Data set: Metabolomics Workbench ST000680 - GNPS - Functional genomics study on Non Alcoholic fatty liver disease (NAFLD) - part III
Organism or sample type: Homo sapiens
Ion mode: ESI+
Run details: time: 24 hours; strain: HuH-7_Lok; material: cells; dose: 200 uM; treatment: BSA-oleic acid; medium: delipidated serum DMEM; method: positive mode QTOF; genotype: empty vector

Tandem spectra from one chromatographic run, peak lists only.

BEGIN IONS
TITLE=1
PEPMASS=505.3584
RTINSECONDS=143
487.339 21
470.380 14
470.365 31
470.357 21
470.344 49
462.257 100
461.247 7
461.176 21
423.262 13
313.280 6
214.115 5
213.110 7
83.085 12
59.062 31
END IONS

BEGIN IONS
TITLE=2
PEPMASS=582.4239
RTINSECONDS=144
582.421 14
524.367 100
522.275 2
506.374 4
302.148 3
301.144 5
184.074 9
104.106 3
END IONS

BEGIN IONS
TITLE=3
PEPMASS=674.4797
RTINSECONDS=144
657.509 22
657.467 18
639.447 100
545.312 12
497.396 8
483.375 11
483.359 14
469.351 26
401.233 16
401.203 30
383.194 14
213.115 12
184.074 16
157.080 7
END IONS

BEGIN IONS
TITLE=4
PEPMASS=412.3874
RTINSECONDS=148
412.388 100
395.325 2
395.304 4
395.255 6
395.223 4
395.184 5
394.366 9
377.345 8
377.256 3
377.237 2
377.213 2
376.320 44
327.230 4
59.063 25
END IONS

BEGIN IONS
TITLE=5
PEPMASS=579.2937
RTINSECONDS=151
579.294 22
301.140 100
301.070 6
END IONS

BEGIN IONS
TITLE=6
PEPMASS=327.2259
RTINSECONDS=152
327.229 100
310.310 2
310.168 2
309.293 5
309.213 6
251.044 3
251.037 2
251.007 2
229.105 2
228.088 2
221.098 2
215.025 4
174.995 4
98.986 6
END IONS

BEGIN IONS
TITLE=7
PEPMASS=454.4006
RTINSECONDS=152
454.397 100
437.371 43
419.348 3
413.267 3
413.200 2
241.153 32
240.152 28
239.150 20
179.113 6
151.094 2
134.089 5
133.087 9
90.061 3
89.060 5
END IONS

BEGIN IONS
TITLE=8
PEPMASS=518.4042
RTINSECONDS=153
501.369 8
501.321 2
483.364 100
441.301 8
381.298 14
327.289 6
313.272 15
245.133 10
231.121 8
227.128 21
171.102 5
159.063 8
END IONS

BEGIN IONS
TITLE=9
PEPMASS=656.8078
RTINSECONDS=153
656.806 22
654.329 9
648.296 2
640.309 14
639.309 100
638.308 3
637.303 55
584.252 3
583.247 36
582.244 10
581.242 19
527.186 8
526.178 4
525.180 5
END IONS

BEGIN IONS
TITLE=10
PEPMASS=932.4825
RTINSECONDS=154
932.485 8
654.331 32
637.305 100
581.239 16
END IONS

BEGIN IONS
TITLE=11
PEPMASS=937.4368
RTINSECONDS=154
937.433 100
659.286 97
655.336 4
654.322 5
638.307 7
637.304 12
584.385 4
583.386 7
301.139 37
219.172 3
END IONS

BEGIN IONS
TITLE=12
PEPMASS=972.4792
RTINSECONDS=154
972.479 26
655.333 4
654.330 39
638.309 13
637.302 100
581.241 19
525.178 3
END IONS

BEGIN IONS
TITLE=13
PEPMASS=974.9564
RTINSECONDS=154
974.955 70
966.444 4
660.290 5
659.285 70
655.332 3
654.328 20
640.308 4
639.307 6
638.305 15
637.303 100
581.241 16
525.177 2
END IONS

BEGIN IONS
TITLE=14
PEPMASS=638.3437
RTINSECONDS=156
582.244 100
581.242 21
526.183 29
525.180 12
470.120 5
469.116 3
394.088 7
393.086 7
338.028 4
337.023 9
END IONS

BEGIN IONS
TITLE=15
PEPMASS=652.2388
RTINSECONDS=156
644.305 4
637.327 5
637.289 11
635.391 6
635.290 100
591.456 4
582.264 4
581.252 3
579.222 7
579.203 2
225.032 3
184.073 4
END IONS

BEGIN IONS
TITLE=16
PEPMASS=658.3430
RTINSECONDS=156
658.338 34
641.313 100
640.313 10
639.308 9
638.300 10
637.307 2
585.250 20
584.245 11
582.248 2
581.236 3
529.191 4
528.193 2
END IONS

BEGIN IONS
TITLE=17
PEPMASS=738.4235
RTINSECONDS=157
659.287 2
637.301 100
581.241 34
525.177 6
102.129 38
102.091 9
END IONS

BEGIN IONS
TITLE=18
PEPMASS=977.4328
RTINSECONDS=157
977.433 85
660.291 7
659.285 100
639.306 2
638.311 3
END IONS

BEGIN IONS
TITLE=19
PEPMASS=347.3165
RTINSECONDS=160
330.012 93
287.183 70
226.970 15
151.095 100
98.987 20
91.054 39
89.061 39
79.056 9
END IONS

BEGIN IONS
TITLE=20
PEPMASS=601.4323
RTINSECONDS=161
601.439 100
599.514 2
592.924 14
584.234 2
472.247 3
313.320 3
221.182 2
221.136 4
220.175 3
219.172 2
180.111 2
177.114 3
133.085 6
71.063 3
END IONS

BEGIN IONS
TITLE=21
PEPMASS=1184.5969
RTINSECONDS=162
1184.597 51
654.330 7
637.303 20
548.301 8
531.273 100
411.180 3
397.200 5
119.086 3
END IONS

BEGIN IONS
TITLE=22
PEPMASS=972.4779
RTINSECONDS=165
972.480 30
655.334 2
654.330 27
638.310 5
637.304 100
581.243 14
END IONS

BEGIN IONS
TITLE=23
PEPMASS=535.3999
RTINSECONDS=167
535.397 100
526.882 30
517.413 1
477.244 2
414.754 2
406.247 2
341.777 2
313.310 1
265.166 1
177.110 2
133.085 4
120.087 1
119.085 1
89.061 3
END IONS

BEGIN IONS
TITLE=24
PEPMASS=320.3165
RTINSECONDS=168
320.317 41
303.290 64
303.233 2
107.072 100
98.971 3
89.062 35
57.072 2
END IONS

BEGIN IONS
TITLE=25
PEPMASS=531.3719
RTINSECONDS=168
411.181 18
410.307 2
397.200 25
307.116 11
279.125 2
263.128 20
243.102 4
237.163 2
235.147 6
135.079 2
133.064 21
122.073 2
119.086 100
END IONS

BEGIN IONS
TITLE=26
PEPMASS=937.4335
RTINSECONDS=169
937.440 81
659.283 100
301.143 26
END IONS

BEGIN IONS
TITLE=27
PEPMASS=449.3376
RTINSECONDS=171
449.332 100
432.313 9
432.196 1
431.357 3
414.337 3
408.260 3
389.349 2
389.059 2
348.238 3
348.215 7
347.220 3
184.074 1
179.181 1
59.063 30
END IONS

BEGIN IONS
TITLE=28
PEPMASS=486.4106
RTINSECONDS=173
486.416 44
469.388 100
469.312 4
469.298 9
451.381 73
433.350 3
433.216 11
397.300 8
341.354 7
341.332 20
337.352 10
323.331 47
95.089 4
88.112 12
END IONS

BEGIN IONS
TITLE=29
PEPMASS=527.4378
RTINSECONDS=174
510.386 16
491.364 16
491.280 5
469.331 15
469.214 10
467.224 100
423.239 19
327.210 9
245.085 11
231.212 11
170.997 12
122.069 10
59.065 80
END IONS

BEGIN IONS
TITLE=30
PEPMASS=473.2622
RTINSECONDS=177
473.266 100
441.198 2
167.108 2
89.075 1
88.113 37
59.064 11
END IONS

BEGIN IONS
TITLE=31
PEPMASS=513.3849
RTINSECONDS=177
513.392 51
504.872 100
453.227 23
453.194 62
395.267 7
395.237 11
384.236 37
379.165 17
321.209 10
295.191 12
156.973 9
133.085 24
89.063 14
59.066 19
END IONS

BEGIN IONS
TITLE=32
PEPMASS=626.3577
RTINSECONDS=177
626.358 100
608.516 1
104.108 1
88.113 15
END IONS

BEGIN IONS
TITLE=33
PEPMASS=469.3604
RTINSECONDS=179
469.360 100
460.844 45
459.275 8
452.376 4
452.332 11
452.274 6
409.262 33
348.715 3
340.208 8
284.181 4
283.175 4
177.112 8
133.086 11
89.062 3
END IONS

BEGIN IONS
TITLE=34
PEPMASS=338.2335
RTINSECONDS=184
321.270 11
320.203 7
296.207 7
280.108 7
279.151 4
226.258 6
167.086 7
149.025 8
96.089 3
60.085 25
60.066 13
60.057 2
59.064 100
END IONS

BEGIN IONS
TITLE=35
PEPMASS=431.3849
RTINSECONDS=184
431.380 100
413.343 5
413.212 5
386.324 5
244.193 18
228.207 13
226.181 6
211.175 5
199.190 4
193.169 3
175.149 3
173.137 7
131.087 4
59.064 3
END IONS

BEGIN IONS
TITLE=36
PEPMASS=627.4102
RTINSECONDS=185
627.417 95
610.512 4
610.355 4
592.356 6
567.283 7
507.263 3
505.186 3
349.328 5
301.142 7
219.174 100
163.124 3
88.114 3
59.065 3
END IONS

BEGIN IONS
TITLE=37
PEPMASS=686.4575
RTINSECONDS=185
669.450 16
669.327 9
613.265 9
408.309 100
406.287 15
391.285 45
301.145 12
279.161 15
266.174 11
250.177 24
221.175 31
214.081 7
205.081 8
149.023 22
END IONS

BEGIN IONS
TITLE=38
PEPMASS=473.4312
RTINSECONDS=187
471.801 7
456.312 6
455.379 26
438.370 7
420.218 12
415.266 9
413.262 24
310.321 21
310.215 12
301.143 11
195.081 6
193.090 7
88.113 85
59.063 100
END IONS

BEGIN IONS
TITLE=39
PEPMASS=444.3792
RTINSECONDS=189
444.380 100
427.397 3
427.359 5
427.301 2
386.321 2
384.310 2
384.255 12
384.237 4
383.241 5
324.227 23
323.226 9
310.212 40
309.205 16
59.063 28
END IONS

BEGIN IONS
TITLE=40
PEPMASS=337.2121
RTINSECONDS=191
337.210 64
319.334 2
295.178 3
279.094 16
279.087 5
254.141 5
59.062 100
END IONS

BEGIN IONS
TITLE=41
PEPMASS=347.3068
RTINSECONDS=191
329.318 15
329.292 100
312.306 4
269.961 12
113.129 3
98.980 2
83.084 9
59.060 10
END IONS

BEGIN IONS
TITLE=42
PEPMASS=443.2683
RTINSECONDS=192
443.266 44
383.247 23
341.233 4
324.228 3
323.224 100
309.210 45
END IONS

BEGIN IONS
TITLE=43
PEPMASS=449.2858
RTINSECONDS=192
431.355 4
414.335 5
408.333 2
408.293 8
408.217 3
393.071 6
389.265 36
367.283 100
366.133 2
315.231 4
315.210 4
307.247 21
104.992 8
59.063 47
END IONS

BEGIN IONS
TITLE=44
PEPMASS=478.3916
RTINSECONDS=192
461.328 38
443.335 48
437.293 35
404.188 15
371.083 20
358.265 19
355.070 14
338.196 14
283.262 15
183.169 14
167.986 30
127.113 12
123.077 11
88.113 100
END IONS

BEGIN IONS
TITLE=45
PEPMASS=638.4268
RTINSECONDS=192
638.428 100
621.326 2
621.291 2
603.562 2
603.532 2
603.497 1
582.247 11
581.246 1
526.182 3
525.186 1
394.093 2
337.013 1
293.206 2
59.062 14
END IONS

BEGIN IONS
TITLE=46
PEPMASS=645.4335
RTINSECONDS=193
585.441 2
585.394 5
551.273 3
547.351 2
525.167 8
459.269 4
367.297 5
367.274 15
307.254 5
301.143 100
301.076 8
END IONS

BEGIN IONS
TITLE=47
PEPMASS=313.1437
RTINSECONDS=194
313.142 57
253.114 3
239.067 3
212.128 3
205.084 18
170.121 3
161.138 3
149.022 100
121.023 3
91.056 64
65.040 5
59.063 3
END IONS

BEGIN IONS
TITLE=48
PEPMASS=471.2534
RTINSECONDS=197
471.259 100
413.271 20
413.253 2
411.296 5
411.278 3
411.249 8
389.256 5
329.243 13
325.160 4
323.217 9
113.063 4
86.073 11
59.069 4
59.060 3
END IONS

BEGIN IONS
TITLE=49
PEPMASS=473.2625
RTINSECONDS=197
473.263 100
456.374 5
455.329 4
438.359 2
413.274 6
413.253 3
338.193 2
337.179 2
331.214 2
324.332 4
188.032 1
88.113 22
59.063 13
END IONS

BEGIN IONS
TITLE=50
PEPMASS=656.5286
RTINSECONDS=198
656.526 100
639.502 15
639.316 55
583.254 6
357.346 1
313.313 2
221.142 1
177.111 1
133.085 2
89.062 1
END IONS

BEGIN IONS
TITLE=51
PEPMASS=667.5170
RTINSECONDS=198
667.519 77
607.494 100
607.429 4
607.233 3
413.265 5
389.341 7
341.236 6
323.226 78
309.221 2
301.133 5
301.117 2
END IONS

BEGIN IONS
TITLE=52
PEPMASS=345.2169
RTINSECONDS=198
328.302 13
328.091 77
328.074 60
327.288 100
327.241 10
285.170 65
262.980 18
253.257 28
244.187 11
229.101 11
216.033 11
199.136 10
153.064 14
123.042 14
END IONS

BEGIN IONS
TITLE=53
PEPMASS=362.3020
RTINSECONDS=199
362.298 31
345.300 84
344.214 4
327.288 100
327.250 10
309.244 13
302.136 3
277.215 8
271.267 8
253.253 24
109.102 4
95.085 4
71.087 4
57.075 3
END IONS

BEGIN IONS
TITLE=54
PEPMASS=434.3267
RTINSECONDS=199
434.325 13
417.338 9
417.321 10
417.297 38
399.334 14
399.291 8
393.296 20
361.229 14
353.320 9
289.217 100
283.268 7
273.216 7
233.151 33
177.089 6
END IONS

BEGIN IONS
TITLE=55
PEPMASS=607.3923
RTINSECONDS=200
607.389 100
563.252 16
563.109 2
547.240 2
547.167 2
506.262 9
487.215 9
329.240 41
323.233 16
301.142 64
284.290 5
279.155 7
END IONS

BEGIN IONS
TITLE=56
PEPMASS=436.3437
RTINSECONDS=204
436.342 100
419.382 4
419.314 3
401.342 3
391.280 40
377.121 7
279.156 9
261.153 3
261.037 3
217.049 4
167.030 4
149.023 36
113.134 2
71.088 3
END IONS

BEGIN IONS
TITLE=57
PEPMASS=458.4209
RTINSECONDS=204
458.416 100
441.367 15
441.328 15
441.273 2
423.390 3
423.370 8
423.351 15
301.142 5
153.054 3
153.015 6
127.110 2
121.071 6
88.111 33
59.062 6
END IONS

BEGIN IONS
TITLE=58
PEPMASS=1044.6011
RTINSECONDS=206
1044.608 98
659.324 3
654.328 83
637.302 100
581.244 2
408.295 38
391.286 8
136.044 3
END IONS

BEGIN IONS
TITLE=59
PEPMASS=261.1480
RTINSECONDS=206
244.125 23
219.084 21
201.022 7
192.114 20
178.066 6
160.039 37
159.998 18
159.025 12
158.997 49
141.006 100
140.000 28
98.976 80
88.115 14
59.062 15
END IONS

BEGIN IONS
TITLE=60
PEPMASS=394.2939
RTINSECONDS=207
394.298 100
377.311 13
376.292 3
334.169 2
282.165 9
262.146 2
168.038 4
152.030 5
151.028 13
150.026 18
149.025 6
133.089 3
88.109 2
72.093 3
END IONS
